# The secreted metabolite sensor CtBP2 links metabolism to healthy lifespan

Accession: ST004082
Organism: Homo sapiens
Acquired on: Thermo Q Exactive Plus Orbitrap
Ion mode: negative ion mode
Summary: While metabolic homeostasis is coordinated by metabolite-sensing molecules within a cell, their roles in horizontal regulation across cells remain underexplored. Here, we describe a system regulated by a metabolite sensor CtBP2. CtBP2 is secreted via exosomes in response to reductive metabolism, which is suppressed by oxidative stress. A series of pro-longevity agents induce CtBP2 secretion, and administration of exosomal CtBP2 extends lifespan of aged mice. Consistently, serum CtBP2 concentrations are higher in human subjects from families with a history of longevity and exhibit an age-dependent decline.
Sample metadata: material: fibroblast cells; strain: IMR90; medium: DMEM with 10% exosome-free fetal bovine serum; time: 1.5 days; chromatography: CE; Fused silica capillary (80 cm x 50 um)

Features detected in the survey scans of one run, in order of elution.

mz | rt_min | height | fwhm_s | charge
214.960 | 5.51 | 6.6e3 | 7 | -
566.624 | 5.54 | 4.9e3 | 3 | 2
88.988 | 5.55 | 1.3e5 | 4 | 1
688.727 | 5.55 | 5.8e3 | 3 | 2
108.996 | 5.56 | 2.8e4 | 2 | -
76.970 | 5.56 | 1.7e4 | 9 | -
73.029 | 5.56 | 1.1e4 | 63 | -
710.740 | 5.56 | 5.4e3 | 3 | 2
166.051 | 5.58 | 5.3e3 | 8 | -
164.039 | 5.59 | 1.7e4 | 7 | 1
403.139 | 5.59 | 7.2e3 | 6 | -
284.125 | 5.59 | 6.4e3 | 8 | -
94.981 | 5.60 | 3.7e4 | 15 | -
155.002 | 5.60 | 1.4e4 | 86 | -
629.714 | 5.61 | 5.9e3 | 4 | 2
991.893 | 5.62 | 1.5e4 | 4 | -
707.919 | 5.62 | 7.1e3 | 4 | -
826.074 | 5.62 | 6.4e3 | 4 | 3
991.492 | 5.62 | 2.0e4 | 3 | 1
710.009 | 5.62 | 1.2e4 | 5 | 1
991.291 | 5.62 | 1.1e4 | 4 | 1
992.093 | 5.62 | 8.0e3 | 3 | -
825.907 | 5.62 | 7.4e3 | 5 | 3
708.063 | 5.62 | 5.9e3 | 3 | -
221.060 | 5.63 | 2.9e5 | 7 | 1
319.037 | 5.63 | 8.5e4 | 7 | 1
311.055 | 5.63 | 1.9e4 | 7 | 1
991.692 | 5.63 | 1.5e4 | 4 | -
612.967 | 5.63 | 1.2e4 | 8 | 1
341.146 | 5.63 | 1.1e4 | 6 | 1
741.070 | 5.63 | 1.1e4 | 4 | 3
707.776 | 5.63 | 7.7e3 | 4 | -
443.127 | 5.63 | 5.0e3 | 3 | -
417.013 | 5.64 | 2.3e4 | 7 | 1
514.990 | 5.64 | 1.2e4 | 6 | 1
710.944 | 5.64 | 8.2e3 | 8 | -
991.091 | 5.64 | 5.3e3 | 4 | -
708.206 | 5.64 | 5.1e3 | 4 | -
174.947 | 5.67 | 2.9e4 | 15 | -
614.241 | 5.68 | 1.2e4 | 4 | 1
